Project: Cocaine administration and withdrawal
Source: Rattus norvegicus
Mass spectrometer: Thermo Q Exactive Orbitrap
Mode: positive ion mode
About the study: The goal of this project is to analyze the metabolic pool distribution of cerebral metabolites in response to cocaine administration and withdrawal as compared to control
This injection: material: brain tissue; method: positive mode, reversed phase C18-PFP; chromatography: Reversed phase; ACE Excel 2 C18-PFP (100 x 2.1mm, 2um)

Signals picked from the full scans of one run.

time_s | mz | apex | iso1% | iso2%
31 | 146.2 | 8.4e5 | - | -
33 | 150.9 | 3.4e6 | 16 | 17
33 | 119.0 | 6.4e5 | - | -
33 | 166.9 | 6.0e5 | - | -
33 | 138.1 | 5.0e5 | - | -
33 | 219.9 | 4.5e5 | - | -
33 | 234.0 | 2.1e5 | - | -
33 | 246.9 | 1.5e5 | - | -
34 | 123.0 | 7.2e6 | 13 | 14
34 | 136.9 | 1.9e6 | - | -
34 | 105.1 | 1.4e6 | 13 | -
34 | 218.8 | 1.3e6 | - | -
34 | 164.8 | 9.4e5 | - | -
34 | 138.9 | 5.8e5 | 5 | -
34 | 133.0 | 4.7e5 | 18 | 23
34 | 220.9 | 4.5e5 | 16 | -
34 | 232.8 | 4.1e5 | - | -
34 | 166.0 | 3.1e5 | - | -
34 | 178.8 | 3.0e5 | - | -
34 | 234.8 | 2.2e5 | 27 | 23
34 | 180.9 | 1.6e5 | - | -
34 | 149.0 | 1.5e5 | - | -
34 | 103.3 | 4.5e5 | - | -
34 | 121.1 | 2.1e5 | - | -
34 | 89.3 | 1.9e5 | - | -
35 | 147.2 | 2.0e6 | 9 | -
37 | 168.9 | 4.2e5 | - | -
37 | 562.7 | 1.5e5 | - | -
37 | 191.0 | 5.3e5 | 7 | 13
37 | 207.0 | 2.4e5 | 21 | 25
37 | 274.9 | 2.4e5 | - | -
37 | 342.8 | 2.3e5 | - | -
37 | 410.7 | 1.8e5 | - | -
37 | 326.8 | 1.7e5 | - | -
37 | 494.7 | 1.7e5 | 24 | -
37 | 243.0 | 1.5e5 | - | -
38 | 107.1 | 6.2e5 | - | -
38 | 213.1 | 4.9e5 | - | -
38 | 194.1 | 4.5e5 | - | -
38 | 197.2 | 2.1e5 | - | -
38 | 178.2 | 2.0e5 | - | -
39 | 175.2 | 7.3e6 | 8 | -
39 | 164.1 | 2.3e5 | - | -
39 | 246.3 | 1.7e5 | - | -
39 | 156.2 | 2.3e6 | 9 | -
39 | 104.2 | 1.6e6 | 9 | -
39 | 170.2 | 8.8e5 | 13 | -
39 | 222.1 | 7.5e5 | 8 | 10
39 | 206.2 | 5.3e5 | - | -
39 | 123.8 | 1.5e5 | - | -
39 | 90.1 | 6.1e6 | 4 | -
39 | 106.2 | 6.8e5 | - | -
39 | 367.1 | 6.5e5 | - | -
39 | 133.2 | 4.5e5 | - | -
39 | 142.1 | 4.0e5 | 17 | -
39 | 126.2 | 2.3e5 | - | -
39 | 324.9 | 2.3e5 | - | -
39 | 134.2 | 1.9e5 | - | -
39 | 308.9 | 1.6e5 | - | -
40 | 184.1 | 1.0e7 | 6 | -
40 | 147.1 | 7.7e6 | - | -
40 | 398.9 | 2.4e5 | 12 | -
40 | 120.2 | 1.0e6 | - | -
40 | 216.1 | 6.6e5 | 8 | -
40 | 277.1 | 1.9e5 | - | -
40 | 130.2 | 1.6e5 | - | -
41 | 258.2 | 6.4e6 | 9 | 2
41 | 162.2 | 4.7e6 | 10 | 2
41 | 132.2 | 3.5e5 | - | -
41 | 148.1 | 7.0e6 | 7 | 1
41 | 198.1 | 9.9e5 | 8 | -
41 | 327.7 | 2.8e5 | 18 | -
42 | 121.2 | 6.5e5 | 4 | -
42 | 169.2 | 3.7e5 | - | -
42 | 248.2 | 2.8e5 | 11 | 5
42 | 241.0 | 2.4e5 | 11 | -
42 | 350.0 | 2.1e5 | - | -
42 | 357.0 | 1.7e5 | - | -
42 | 166.1 | 2.2e6 | 8 | 5
42 | 278.9 | 8.1e5 | 8 | -
42 | 286.0 | 7.9e5 | 10 | 6
42 | 285.2 | 2.6e5 | - | -
42 | 202.0 | 1.8e5 | - | -
42 | 342.9 | 1.5e5 | 38 | 29
43 | 205.2 | 4.2e5 | - | -
43 | 309.2 | 1.7e5 | - | -
43 | 145.2 | 1.8e5 | - | -
43 | 99.1 | 1.6e5 | 10 | -
43 | 302.0 | 1.6e5 | - | -
43 | 222.0 | 5.4e5 | 15 | -
43 | 146.2 | 5.3e5 | - | -
43 | 440.8 | 4.5e5 | 18 | -
43 | 191.1 | 2.7e5 | 7 | -
43 | 173.1 | 1.9e5 | - | -
44 | 684.8 | 9.9e5 | 27 | 8
44 | 360.0 | 6.8e5 | 15 | -
44 | 153.0 | 6.4e5 | 7 | 5
44 | 127.1 | 3.9e5 | 8 | 11
44 | 782.7 | 3.7e5 | 29 | 12
44 | 514.9 | 2.2e5 | 15 | -
44 | 310.1 | 2.0e5 | 19 | -
44 | 93.1 | 1.7e7 | 3 | 1
44 | 185.0 | 2.3e6 | 8 | 3
44 | 104.2 | 2.0e6 | 5 | -
44 | 111.0 | 1.4e6 | 5 | 3
44 | 124.9 | 1.3e6 | - | -
44 | 701.9 | 3.3e5 | - | -
44 | 701.5 | 2.6e5 | - | -
44 | 684.2 | 2.6e5 | - | -
44 | 325.0 | 1.6e5 | - | -
45 | 203.2 | 2.1e6 | 14 | -
45 | 110.2 | 1.6e6 | - | -
45 | 207.8 | 8.0e5 | 7 | 3
45 | 457.9 | 4.3e5 | 18 | -
45 | 162.2 | 3.6e5 | - | -
45 | 176.0 | 2.7e5 | - | -
45 | 124.3 | 2.0e5 | - | -
45 | 116.1 | 3.4e7 | 5 | 1
45 | 230.9 | 2.6e6 | 12 | 2
45 | 336.9 | 3.7e5 | 13 | -
46 | 239.2 | 1.4e5 | - | -
47 | 198.1 | 2.2e5 | - | -
48 | 272.0 | 1.7e6 | 11 | 3
48 | 508.8 | 1.0e6 | 19 | 5
48 | 525.6 | 4.2e5 | 21 | -
49 | 775.7 | 1.6e5 | 32 | 18
49 | 758.8 | 3.8e5 | 19 | 5
50 | 175.1 | 2.1e6 | 8 | 2
50 | 522.0 | 1.4e6 | 20 | 6
50 | 486.8 | 3.3e5 | 24 | 6
50 | 504.8 | 3.9e5 | 17 | 6
51 | 168.2 | 1.8e5 | - | -
52 | 255.1 | 2.8e6 | 11 | 2
53 | 150.1 | 1.4e6 | 11 | 7
54 | 683.3 | 1.9e5 | - | -
54 | 666.8 | 1.1e6 | 25 | 7
54 | 684.0 | 1.1e6 | 26 | 9
55 | 278.1 | 1.0e6 | 15 | 3
56 | 160.2 | 4.6e5 | 11 | -
56 | 434.0 | 2.6e5 | 17 | 7
57 | 136.1 | 2.2e5 | - | -
57 | 174.2 | 1.8e5 | - | -
58 | 683.9 | 7.4e5 | 28 | 12
58 | 666.9 | 6.5e5 | 27 | 9
58 | 210.1 | 1.5e5 | 15 | -
58 | 784.0 | 1.1e6 | 30 | 8
59 | 118.1 | 4.4e7 | 3 | -
59 | 234.8 | 1.2e6 | 10 | 2
59 | 177.9 | 2.0e5 | 15 | -
60 | 244.0 | 5.7e5 | 11 | -
60 | 146.1 | 1.0e6 | 8 | -
62 | 130.2 | 2.2e5 | - | -
63 | 189.2 | 3.0e5 | 12 | -
63 | 828.1 | 2.6e5 | - | -
64 | 828.9 | 1.4e6 | 28 | 10
64 | 846.0 | 1.2e6 | 34 | 11
65 | 256.2 | 1.4e5 | 20 | -
66 | 170.1 | 7.6e6 | 9 | 1
66 | 998.1 | 4.0e5 | 53 | 8
66 | 204.2 | 3.6e5 | - | -
66 | 338.8 | 1.5e5 | 20 | 3
66 | 997.6 | 1.9e5 | - | -
67 | 130.2 | 2.7e5 | - | -
67 | 169.1 | 1.4e6 | - | -
67 | 336.9 | 5.8e5 | 15 | -
67 | 672.6 | 3.8e5 | - | -
67 | 176.1 | 3.2e5 | 10 | -
67 | 504.6 | 2.4e5 | - | -
67 | 124.1 | 1.1e6 | 10 | 1
68 | 153.1 | 2.4e7 | 6 | 4
68 | 304.7 | 2.7e5 | 16 | -
68 | 198.1 | 3.6e6 | 11 | 2
68 | 150.1 | 2.2e6 | 9 | -
68 | 533.5 | 2.5e5 | 26 | -
68 | 102.2 | 2.3e5 | - | -
68 | 349.7 | 1.8e5 | 21 | -
69 | 990.9 | 4.9e5 | 46 | -
70 | 280.1 | 4.1e6 | 12 | 4
70 | 137.1 | 1.1e6 | 7 | -
70 | 123.1 | 1.9e5 | - | -
70 | 114.2 | 6.8e5 | 8 | -
70 | 230.2 | 1.5e5 | 17 | -
71 | 93.1 | 1.1e6 | 5 | -
73 | 282.2 | 2.0e5 | 20 | 4
74 | 166.1 | 2.4e5 | - | -
74 | 675.4 | 2.3e5 | 24 | 21
74 | 666.5 | 1.7e5 | - | -
74 | 747.6 | 3.7e5 | - | -
74 | 756.2 | 2.9e5 | - | -
74 | 675.2 | 2.1e5 | 27 | 23
74 | 657.9 | 1.9e5 | 24 | -
75 | 738.8 | 2.7e5 | - | -
75 | 739.6 | 2.1e5 | - | -
75 | 316.2 | 3.5e5 | - | -
75 | 346.2 | 1.5e5 | 16 | -
76 | 820.1 | 4.7e5 | 21 | 4
76 | 837.3 | 3.4e5 | - | -
76 | 901.2 | 4.0e5 | 28 | 7
76 | 910.4 | 3.1e5 | 9 | -
76 | 918.3 | 2.1e5 | - | -
76 | 983.0 | 1.5e5 | 15 | -
77 | 202.2 | 3.6e5 | 16 | 12
77 | 909.5 | 1.8e5 | - | -
77 | 990.5 | 1.8e5 | - | -
77 | 259.1 | 8.0e5 | 11 | 3
77 | 153.1 | 5.2e5 | 8 | -
77 | 312.1 | 2.0e5 | 16 | 11
77 | 147.1 | 1.7e5 | - | -
77 | 348.1 | 2.6e5 | 14 | 5
77 | 124.1 | 2.6e5 | - | -
77 | 107.2 | 1.8e5 | - | -
78 | 130.1 | 6.4e5 | 11 | -
78 | 332.1 | 1.9e5 | - | -
78 | 353.7 | 3.0e5 | 18 | 10
78 | 162.0 | 2.7e5 | - | -
78 | 368.9 | 2.3e5 | 25 | -
78 | 330.7 | 1.5e5 | - | -
79 | 225.1 | 9.5e6 | 11 | 2
79 | 223.1 | 4.9e5 | - | -
79 | 448.8 | 2.1e5 | 25 | -
79 | 387.1 | 1.7e5 | 14 | -
79 | 241.1 | 4.9e5 | 13 | -
79 | 288.8 | 2.0e5 | 14 | -
79 | 222.2 | 3.8e5 | - | -
79 | 268.1 | 2.2e5 | - | -
80 | 233.2 | 5.7e5 | 14 | -
80 | 374.2 | 2.9e5 | - | -
80 | 190.1 | 2.4e5 | 10 | -
80 | 488.7 | 7.6e5 | 18 | 4
80 | 487.9 | 1.9e5 | - | -
80 | 375.0 | 1.8e5 | - | -
81 | 186.1 | 6.6e6 | 10 | 1
81 | 429.8 | 1.1e6 | 19 | 4
81 | 425.7 | 5.3e5 | 20 | 4
81 | 673.4 | 3.3e5 | 14 | -
81 | 370.9 | 2.1e5 | 22 | -
81 | 429.0 | 2.0e5 | - | -
81 | 182.1 | 3.8e6 | 9 | 2
81 | 245.1 | 1.3e6 | 13 | -
82 | 118.2 | 6.7e5 | - | -
83 | 196.1 | 5.8e5 | 12 | 14
83 | 174.2 | 1.5e5 | - | -
84 | 238.1 | 8.3e5 | 13 | -
84 | 119.1 | 6.8e5 | 5 | -
84 | 136.1 | 3.2e5 | 14 | -
84 | 150.9 | 1.6e5 | - | -
85 | 386.0 | 2.1e5 | - | -
85 | 145.1 | 7.3e5 | - | -
85 | 164.1 | 1.7e5 | 19 | -
87 | 312.7 | 6.5e5 | - | -
87 | 468.4 | 6.4e5 | 13 | -
87 | 268.1 | 1.5e5 | - | -
87 | 423.9 | 1.9e5 | 20 | -
88 | 252.2 | 3.4e5 | 16 | -
88 | 538.0 | 3.3e5 | - | -
88 | 501.1 | 1.6e5 | 28 | -
88 | 132.1 | 2.6e7 | 6 | 1
88 | 262.8 | 9.8e5 | 14 | 3
88 | 86.2 | 2.7e5 | 11 | -
88 | 275.9 | 2.5e5 | 18 | -
88 | 262.1 | 1.8e5 | - | -
90 | 284.1 | 1.5e6 | 15 | 2
90 | 536.9 | 3.2e6 | 24 | 5
90 | 269.0 | 3.2e6 | 13 | 3
90 | 551.8 | 9.4e5 | 29 | -
90 | 819.6 | 2.0e5 | - | -
91 | 536.2 | 3.4e5 | - | -
91 | 402.7 | 1.6e6 | 17 | 3
91 | 399.7 | 5.3e5 | 19 | 14
91 | 135.1 | 2.6e7 | 7 | 1
91 | 89.2 | 2.0e5 | - | -
92 | 132.2 | 2.6e7 | 7 | -
92 | 265.8 | 1.2e6 | 12 | -
92 | 265.1 | 2.4e5 | - | -
92 | 86.2 | 1.9e5 | - | -
92 | 262.2 | 1.9e5 | - | -
92 | 262.8 | 7.4e5 | 13 | -
94 | 159.1 | 4.6e5 | 11 | -
95 | 310.2 | 3.5e5 | 20 | 5
95 | 126.1 | 2.9e5 | - | -
96 | 455.9 | 1.5e5 | 13 | -
96 | 294.1 | 4.4e6 | 15 | 3
97 | 180.2 | 4.7e5 | - | -
98 | 371.1 | 3.8e5 | 19 | -
98 | 288.1 | 3.0e5 | 18 | -
99 | 285.0 | 2.5e5 | 17 | 8
100 | 183.1 | 2.4e5 | - | -
101 | 198.1 | 3.3e5 | 18 | -
102 | 285.1 | 1.9e5 | - | -
103 | 145.2 | 4.5e5 | - | -
103 | 348.1 | 1.7e5 | 19 | 8
104 | 243.3 | 1.8e5 | 20 | -
105 | 209.1 | 7.2e6 | 11 | 1
105 | 416.9 | 2.6e5 | 25 | 6
106 | 249.1 | 1.9e5 | - | -
111 | 413.9 | 2.5e5 | 21 | 8
112 | 360.1 | 4.2e5 | 18 | -
112 | 174.2 | 1.8e7 | 9 | 1
112 | 173.4 | 1.7e6 | - | -
112 | 347.0 | 6.6e5 | 17 | 2
113 | 247.2 | 4.3e5 | 13 | -
113 | 339.0 | 1.9e5 | 17 | -
113 | 243.3 | 1.6e5 | - | -
113 | 166.1 | 2.1e7 | 9 | 1
113 | 330.9 | 6.0e5 | 22 | -
114 | 362.7 | 2.5e5 | 15 | -
114 | 441.7 | 2.3e5 | 22 | -
114 | 277.0 | 1.5e5 | 17 | -
114 | 198.1 | 3.8e6 | 10 | 2
116 | 328.1 | 1.6e6 | 18 | -
116 | 360.2 | 3.2e5 | 21 | -
118 | 520.0 | 7.4e5 | 26 | 7
119 | 269.1 | 1.2e6 | 13 | 5
119 | 196.1 | 3.6e5 | - | -
120 | 249.2 | 6.7e5 | 19 | -
120 | 133.1 | 1.5e5 | 12 | -
122 | 220.1 | 4.2e6 | 9 | 2
122 | 438.6 | 2.7e5 | - | -
122 | 384.2 | 2.5e5 | - | -
122 | 460.9 | 2.3e5 | 20 | 18
122 | 593.9 | 1.8e5 | 22 | 10
124 | 358.0 | 8.7e5 | 35 | 6
124 | 375.0 | 7.4e5 | 18 | 4
124 | 714.9 | 1.9e5 | 39 | 8
124 | 374.3 | 1.5e5 | - | -
124 | 316.3 | 1.8e5 | 23 | -
124 | 342.0 | 1.5e5 | 25 | -
126 | 189.1 | 2.4e5 | 15 | -
126 | 419.0 | 2.1e5 | - | -
127 | 438.9 | 1.8e5 | 15 | -
128 | 469.4 | 8.4e5 | - | -
128 | 625.4 | 6.3e5 | 10 | -
128 | 375.8 | 3.0e5 | - | -
128 | 403.1 | 2.0e5 | 27 | -
129 | 96.1 | 1.8e5 | - | -
129 | 162.1 | 2.2e5 | - | -
132 | 367.1 | 1.1e6 | 20 | 4
133 | 210.1 | 1.5e7 | 12 | 2
133 | 209.2 | 1.4e6 | - | -
133 | 196.1 | 9.1e5 | 12 | -
133 | 419.0 | 8.4e5 | 24 | 6
133 | 404.9 | 4.6e5 | 18 | 8
134 | 413.9 | 6.0e5 | 29 | -
134 | 301.3 | 3.4e5 | 26 | -
134 | 399.9 | 2.1e5 | 25 | 7
134 | 413.1 | 1.5e5 | - | -
134 | 188.2 | 4.8e5 | 17 | -
134 | 707.1 | 2.1e5 | 19 | -
134 | 281.2 | 1.5e5 | 21 | -
135 | 205.1 | 3.3e7 | 12 | 1
135 | 408.9 | 2.8e6 | 24 | 4
135 | 816.6 | 2.3e5 | - | -
135 | 471.9 | 2.1e5 | 14 | -
135 | 223.2 | 1.6e5 | - | -
135 | 348.9 | 1.5e5 | 20 | 23
135 | 288.3 | 2.7e5 | 17 | -
139 | 316.2 | 1.5e5 | 23 | -
139 | 301.3 | 1.0e6 | 21 | 4
139 | 459.6 | 3.8e5 | 5 | -
139 | 367.9 | 2.4e5 | - | -
139 | 611.9 | 2.0e5 | - | -
139 | 612.4 | 2.5e5 | - | -
141 | 253.3 | 1.9e5 | 22 | -
142 | 130.2 | 2.7e6 | 11 | -
147 | 527.0 | 2.4e5 | 9 | -
147 | 395.5 | 2.2e5 | - | -
147 | 626.1 | 2.0e5 | 27 | -
148 | 300.2 | 3.4e5 | - | -
148 | 262.2 | 1.7e5 | 19 | -
148 | 375.1 | 1.6e5 | 25 | -
148 | 114.2 | 3.4e5 | 12 | -
148 | 596.2 | 4.6e5 | 47 | -
148 | 224.1 | 3.0e5 | 14 | -
149 | 794.6 | 3.7e5 | 22 | -
149 | 477.2 | 2.2e5 | 32 | 11
149 | 261.2 | 1.5e5 | - | -
150 | 227.2 | 2.6e5 | 18 | -
150 | 354.1 | 2.5e5 | 21 | -
150 | 359.4 | 1.7e5 | - | -
153 | 197.1 | 5.5e5 | - | -
153 | 198.1 | 2.0e5 | - | -
153 | 402.5 | 1.7e5 | - | -
154 | 416.1 | 6.0e5 | 27 | 9
154 | 536.3 | 4.4e5 | 10 | -
154 | 170.2 | 2.1e6 | 14 | -
154 | 187.0 | 6.5e5 | 14 | -
154 | 552.7 | 4.5e5 | 12 | -
154 | 359.1 | 3.4e5 | 26 | -
154 | 442.4 | 2.3e5 | 29 | -
154 | 736.5 | 1.6e5 | - | -
154 | 169.2 | 7.5e6 | - | -
154 | 168.2 | 1.3e6 | - | -
154 | 352.9 | 4.5e5 | - | -
154 | 351.9 | 2.4e5 | - | -
154 | 374.9 | 2.0e5 | 37 | -
154 | 191.2 | 1.8e5 | - | -
154 | 151.2 | 1.7e5 | - | -
155 | 597.9 | 2.2e5 | 40 | 19
155 | 353.9 | 1.9e5 | 30 | -
155 | 573.9 | 1.7e5 | - | -
